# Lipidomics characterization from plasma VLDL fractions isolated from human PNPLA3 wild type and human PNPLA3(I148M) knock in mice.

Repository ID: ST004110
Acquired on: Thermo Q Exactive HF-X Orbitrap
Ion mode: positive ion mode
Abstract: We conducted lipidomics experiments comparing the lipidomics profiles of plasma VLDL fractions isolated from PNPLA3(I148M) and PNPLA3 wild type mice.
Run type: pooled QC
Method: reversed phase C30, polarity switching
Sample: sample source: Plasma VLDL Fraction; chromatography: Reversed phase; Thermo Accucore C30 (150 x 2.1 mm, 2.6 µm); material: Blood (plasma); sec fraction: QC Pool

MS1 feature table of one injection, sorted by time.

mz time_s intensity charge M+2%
981.0298 1397 3.5e5 - -
1035.0761 1397 2.0e5 - -
1029.0136 1397 1.9e5 - -
939.0111 1397 1.9e5 - -
702.7312 1397 1.8e5 - -
266.1472 1397 1.8e5 - -
661.6614 1398 1.9e5 - -
633.6302 1398 2.4e5 - -
787.6904 1398 1.8e5 - -
1124.1390 1399 2.3e5 - -
295.2488 1399 2.1e5 - -
213.0866 1399 2.8e5 - -
998.0322 1399 2.4e5 - -
235.1299 1399 2.2e5 - -
925.9747 1399 2.1e5 - -
202.1435 1399 2.1e5 - -
942.9751 1399 1.8e5 - -
269.1602 1399 1.8e5 - -
246.1199 1400 2.4e5 - -
477.4778 1400 2.3e5 - -
914.9412 1400 1.8e5 - -
730.7625 1400 1.8e5 - -
719.6488 1400 2.3e5 - -
791.6889 1401 2.2e5 - -
639.6297 1401 1.8e5 - -
862.8762 1401 1.8e5 - -
210.0847 1401 1.8e5 - -
919.8881 1401 3.0e5 - -
1008.0474 1401 2.2e5 - -
886.9132 1401 1.9e5 - -
755.6764 1401 1.8e5 - -
785.6879 1402 4.7e5 - -
1026.0647 1402 2.2e5 - -
686.6550 1402 2.1e5 - -
248.1866 1402 1.9e5 - -
751.6322 1402 1.8e5 - -
918.8844 1403 3.6e5 - -
1105.1906 1403 1.9e5 - -
1099.0908 1403 5.3e5 - -
769.6916 1403 3.3e5 - -
980.0178 1403 2.0e5 - -
219.0856 1403 1.9e5 - -
1128.1224 1404 2.0e5 - -
1066.1290 1404 1.9e5 - -
409.1977 1404 1.8e5 - -
617.6340 1404 2.3e5 - -
1106.1949 1404 1.8e5 - -
278.2686 1404 1.8e5 - -
814.7138 1405 2.2e5 - -
668.6170 1405 2.1e5 - -
308.2428 1405 2.1e5 - -
313.1616 1405 1.9e5 - -
453.3246 1405 1.9e5 - -
337.1596 1405 1.8e5 - -
248.0452 1405 1.8e5 - -
834.8452 1406 2.3e5 - -
230.1237 1406 2.1e5 - -
939.0109 1406 2.1e5 - -
294.2273 1406 1.9e5 - -
633.6303 1406 1.9e5 - -
325.1979 1406 1.8e5 - -
746.6628 1407 3.1e5 - -
620.5985 1407 2.3e5 - -
897.9451 1407 2.2e5 - -
1026.0641 1407 2.1e5 - -
415.3025 1407 2.0e5 - -
857.8790 1407 2.4e5 - -
263.1488 1407 2.2e5 - -
689.6924 1407 2.0e5 - -
876.7587 1407 2.0e5 - -
1051.0713 1407 2.0e5 - -
967.0420 1407 1.9e5 - -
881.9458 1408 3.5e5 - -
942.9728 1408 2.0e5 - -
1071.9386 1408 1.9e5 - -
540.4472 1408 2.1e5 - -
452.3576 1409 2.1e5 - -
962.9093 1409 2.0e5 - -
232.1543 1409 1.9e5 - -
998.0311 1409 1.8e5 - -
970.0001 1409 2.4e5 - -
204.1593 1409 2.0e5 - -
746.6744 1410 3.8e5 - -
941.9690 1410 3.2e5 - -
726.6101 1410 2.4e5 - -
1182.1827 1410 2.3e5 - -
679.6348 1410 2.3e5 - -
806.8141 1410 2.2e5 - -
309.1300 1410 1.9e5 - -
259.1398 1410 2.5e5 - -
283.2124 1410 2.2e5 - -
325.1608 1410 1.9e5 - -
859.7604 1411 3.0e5 - -
1010.0662 1411 2.9e5 - -
421.3513 1411 2.0e5 - -
269.1602 1411 2.0e5 - -
761.6711 1412 2.3e5 - -
265.1265 1412 2.2e5 - -
730.7622 1412 2.0e5 - -
265.2383 1412 1.9e5 - -
388.2536 1412 1.8e5 - -
998.0297 1412 2.4e5 - -
409.1974 1412 1.9e5 - -
494.4766 1413 1.9e5 - -
207.0850 1413 4.0e5 - -
301.1617 1413 2.5e5 - -
1112.1035 1413 2.2e5 - -
221.1008 1413 2.1e5 - -
295.2123 1413 2.0e5 - -
279.1434 1413 1.9e5 - -
240.1076 1413 1.9e5 - -
241.0693 1413 1.8e5 - -
281.1217 1413 3.9e5 - -
680.5776 1413 2.5e5 - -
1105.1913 1413 2.4e5 - -
556.4418 1413 2.2e5 - -
1023.0401 1413 2.1e5 - -
202.1434 1413 2.0e5 - -
215.1752 1414 2.3e5 - -
227.1863 1414 2.1e5 - -
432.2375 1414 2.0e5 - -
522.5079 1414 1.9e5 - -
1063.1069 1414 1.9e5 - -
1038.0975 1415 2.3e5 - -
210.1599 1415 2.3e5 - -
257.1603 1415 2.1e5 - -
219.0856 1415 2.0e5 - -
207.1489 1415 2.0e5 - -
857.8789 1415 1.9e5 - -
526.5010 1415 2.0e5 - -
437.1928 1415 1.9e5 - -
294.9385 1415 1.8e5 - -
946.9152 1416 3.7e5 1 -
365.1354 1416 1.9e5 - -
430.3637 1417 2.2e5 - -
309.2029 1417 2.0e5 - -
1023.1042 1417 1.9e5 - -
679.6344 1417 1.9e5 - -
313.9958 1418 2.3e5 - -
1097.1120 1418 2.1e5 - -
673.6956 1418 2.0e5 - -
297.1664 1418 1.9e5 - -
620.5988 1418 2.2e5 - -
659.6018 1418 2.1e5 - -
950.9836 1418 2.1e5 - -
1036.0796 1418 2.0e5 - -
240.1703 1418 1.9e5 - -
1029.0133 1418 1.8e5 - -
746.6621 1419 2.7e5 - -
308.2427 1419 1.9e5 - -
311.1439 1420 2.3e5 - -
661.6612 1420 1.8e5 - -
307.2485 1420 1.9e5 - -
241.0693 1420 1.9e5 - -
518.2592 1420 1.8e5 - -
431.3843 1420 1.8e5 - -
369.3507 1420 5.2e5 - -
201.1595 1420 3.6e5 - -
675.6575 1420 2.9e5 - -
955.9522 1420 2.6e5 - -
281.1589 1420 2.5e5 - -
751.6323 1420 2.4e5 - -
747.6789 1420 2.3e5 - -
265.2019 1420 2.2e5 - -
787.6897 1420 2.1e5 - -
522.5081 1420 1.8e5 - -
723.7221 1420 1.8e5 - -
469.3925 1421 2.1e5 - -
1026.0611 1421 2.0e5 - -
293.2695 1421 2.0e5 - -
271.1760 1421 1.9e5 - -
267.1563 1421 1.9e5 - -
730.7622 1421 1.8e5 - -
337.1597 1421 1.8e5 - -
924.9666 1422 1.8e5 - -
771.6711 1423 3.1e5 - -
703.6888 1423 1.8e5 - -
920.8989 1423 5.0e5 1 47
248.1238 1423 2.1e5 - -
226.1295 1423 2.0e5 - -
406.3287 1424 3.9e5 - -
409.3116 1424 3.5e5 - -
725.6872 1424 2.7e5 - -
1069.0807 1424 2.7e5 - -
325.1609 1424 2.2e5 - -
219.1448 1424 2.1e5 - -
204.1592 1424 1.9e5 - -
740.5772 1424 2.1e5 - -
1057.0454 1425 2.2e5 - -
409.1975 1425 1.9e5 - -
897.9441 1425 1.9e5 - -
1023.1044 1425 1.8e5 - -
475.3929 1426 1.9e5 - -
443.3336 1426 1.8e5 - -
265.2383 1426 1.8e5 - -
263.0811 1426 1.9e5 - -
286.2372 1426 1.8e5 - -
1029.0149 1427 2.1e5 - -
739.5991 1427 2.0e5 - -
248.0451 1427 1.9e5 - -
325.1979 1427 1.9e5 - -
215.1752 1427 1.9e5 - -
1100.0910 1428 2.5e5 - -
980.0176 1428 2.2e5 - -
1035.0758 1428 2.0e5 - -
249.1554 1428 2.0e5 - -
232.1542 1428 2.0e5 - -
620.5983 1428 1.9e5 - -
408.3318 1428 1.8e5 - -
1056.0412 1428 2.8e5 - -
751.7553 1428 1.8e5 - -
261.2421 1428 1.8e5 - -
235.1299 1428 1.8e5 - -
295.2488 1429 1.8e5 - -
1065.1221 1429 2.5e5 - -
227.1864 1429 2.4e5 - -
955.9513 1429 2.0e5 - -
415.3024 1429 1.9e5 - -
723.7226 1430 2.1e5 - -
294.2272 1430 1.8e5 - -
384.3467 1430 1.8e5 - -
1078.1642 1430 2.5e5 - -
747.6792 1430 2.2e5 - -
409.1977 1430 1.9e5 - -
577.5123 1430 1.8e5 - -
540.4472 1431 2.2e5 - -
689.6928 1431 2.0e5 - -
266.1471 1431 1.8e5 - -
605.5995 1432 2.2e5 - -
549.4809 1432 2.3e5 - -
1183.1852 1432 2.1e5 - -
313.1429 1433 1.8e5 - -
924.9669 1433 1.8e5 - -
388.2536 1433 2.1e5 - -
294.9385 1433 2.0e5 - -
301.1617 1434 2.3e5 - -
291.2534 1434 2.0e5 - -
293.2695 1434 1.8e5 - -
526.5011 1434 1.8e5 - -
295.1874 1434 2.4e5 - -
263.1489 1434 2.4e5 - -
202.1435 1434 2.2e5 - -
980.0181 1434 2.1e5 - -
556.4417 1434 2.1e5 - -
477.4777 1434 1.9e5 - -
235.1299 1434 1.8e5 - -
1097.1133 1435 2.6e5 - -
1128.1235 1435 2.3e5 - -
751.6318 1435 2.1e5 - -
701.7279 1435 2.0e5 - -
942.9731 1435 1.9e5 - -
617.6339 1435 1.8e5 - -
752.5203 1435 2.6e5 - -
685.4354 1435 2.2e5 - -
252.9090 1435 2.0e5 - -
320.2554 1435 1.8e5 - -
313.1614 1436 2.2e5 - -
204.1237 1436 2.1e5 - -
289.1618 1436 2.4e5 - -
215.1752 1436 2.3e5 - -
1029.0131 1436 1.9e5 - -
998.0314 1436 2.6e5 - -
1112.1037 1436 2.3e5 - -
995.0093 1436 2.3e5 - -
950.9828 1436 2.0e5 - -
522.5081 1436 1.8e5 - -
365.1918 1437 2.1e5 - -
265.1267 1437 2.0e5 - -
266.1962 1437 1.8e5 - -
248.1865 1437 2.1e5 - -
554.5325 1437 2.1e5 - -
746.6746 1438 3.3e5 1 -
841.8841 1438 2.8e5 - -
686.6550 1438 1.8e5 - -
746.6628 1438 3.2e5 - -
894.8831 1438 3.2e5 1 -
673.6961 1438 1.8e5 - -
222.1710 1438 1.8e5 - -
726.6104 1439 2.3e5 - -
633.6310 1439 1.9e5 - -
1036.0797 1439 1.8e5 - -
369.3495 1439 2.1e5 - -
834.8453 1439 1.9e5 - -
279.1060 1440 3.8e5 - -
1007.8628 1440 3.0e5 - -
645.6650 1440 2.1e5 - -
230.1239 1440 2.1e5 - -
996.0147 1440 2.0e5 - -
1022.1047 1440 4.3e5 - -
875.7548 1440 3.5e5 - -
986.8885 1440 2.6e5 - -
287.1462 1440 2.3e5 - -
477.4778 1440 2.2e5 - -
1071.9383 1442 2.3e5 - -
743.6774 1442 2.1e5 - -
329.1930 1442 1.9e5 - -
1077.1608 1442 3.3e5 - -
265.2383 1442 2.5e5 - -
1026.0616 1442 2.3e5 - -
549.4809 1442 2.3e5 - -
967.0423 1442 2.2e5 - -
1097.1114 1442 2.2e5 - -
248.1350 1443 2.6e5 - -
313.1163 1443 2.2e5 - -
249.1704 1443 2.4e5 - -
869.9147 1443 2.2e5 - -
723.7215 1443 2.1e5 - -
327.1773 1443 1.8e5 - -
313.9959 1444 1.8e5 - -
235.1299 1444 1.8e5 - -
297.1665 1444 1.9e5 - -
526.5015 1444 1.9e5 - -
1084.0724 1445 2.8e5 - -
857.8791 1445 2.4e5 - -
757.6921 1445 2.3e5 - -
241.0693 1445 2.2e5 - -
332.1486 1445 1.9e5 - -
406.2925 1445 1.8e5 - -
637.6239 1445 2.7e5 - -
1038.0978 1445 2.4e5 - -
202.1435 1445 1.9e5 - -
733.7250 1445 1.8e5 - -
1183.1847 1446 2.1e5 - -
240.1702 1446 2.0e5 - -
241.2019 1446 2.0e5 - -
308.2428 1446 1.9e5 - -
1155.1537 1446 3.2e5 - -
239.0799 1446 2.7e5 - -
1085.0755 1446 2.2e5 - -
834.8457 1446 1.9e5 - -
415.3027 1446 1.9e5 - -
751.7549 1446 1.9e5 - -
295.2123 1447 2.4e5 - -
230.1238 1447 2.0e5 - -
430.3638 1447 2.5e5 - -
980.0181 1447 2.0e5 - -
942.9715 1447 2.0e5 - -
605.5995 1448 2.5e5 - -
248.0451 1448 2.3e5 - -
246.1200 1448 2.0e5 - -
376.3180 1448 5.2e5 - -
983.9819 1448 3.6e5 - -
307.2486 1448 2.1e5 - -
787.6902 1448 2.0e5 - -
421.3512 1448 2.0e5 - -
248.1118 1448 1.9e5 - -
266.1472 1448 1.8e5 - -
751.6319 1449 2.4e5 - -
425.3657 1449 2.4e5 - -
719.6493 1449 2.2e5 - -
979.0140 1449 2.1e5 - -
331.2087 1449 1.8e5 - -
995.0735 1449 2.2e5 - -
202.1435 1449 2.2e5 - -
219.0856 1449 2.1e5 - -
345.1881 1449 2.0e5 - -
294.2273 1449 2.0e5 - -
924.9672 1449 1.9e5 - -
240.1078 1450 1.9e5 - -
255.2175 1450 1.8e5 - -
661.6619 1450 1.8e5 - -
235.1299 1450 2.5e5 - -
219.1449 1450 2.3e5 - -
213.0865 1450 2.2e5 - -
295.1874 1451 2.3e5 - -
1057.0451 1451 2.0e5 - -
620.5985 1451 1.9e5 - -
984.9870 1452 2.3e5 - -
232.1542 1452 1.9e5 - -
338.2171 1452 1.8e5 - -
308.2429 1452 2.0e5 - -
337.1597 1452 1.9e5 - -
279.1576 1452 1.8e5 - -
310.2347 1453 6.9e5 - -
393.3198 1453 4.4e5 - -
771.6714 1453 1.9e5 - -
689.6923 1453 1.8e5 - -
227.1864 1453 2.8e5 - -
365.1356 1454 2.1e5 - -
293.2694 1454 2.0e5 - -
995.0742 1454 1.9e5 - -
746.6752 1454 3.2e5 - -
240.1703 1454 1.8e5 - -
951.9861 1454 1.8e5 - -
1023.0404 1455 2.1e5 - -
834.8454 1455 1.9e5 - -
241.2019 1455 1.8e5 - -
880.9422 1455 4.7e5 - -
319.2839 1455 2.3e5 - -
437.1929 1455 2.1e5 - -
259.1397 1456 2.4e5 - -
876.7589 1456 2.1e5 - -
329.1930 1456 1.9e5 - -
261.2420 1456 1.9e5 - -
265.1267 1456 2.1e5 - -
407.3351 1456 1.9e5 - -
675.6577 1457 2.2e5 - -
1007.0459 1457 2.2e5 - -
1112.1049 1457 2.2e5 - -
758.2217 1457 2.0e5 - -
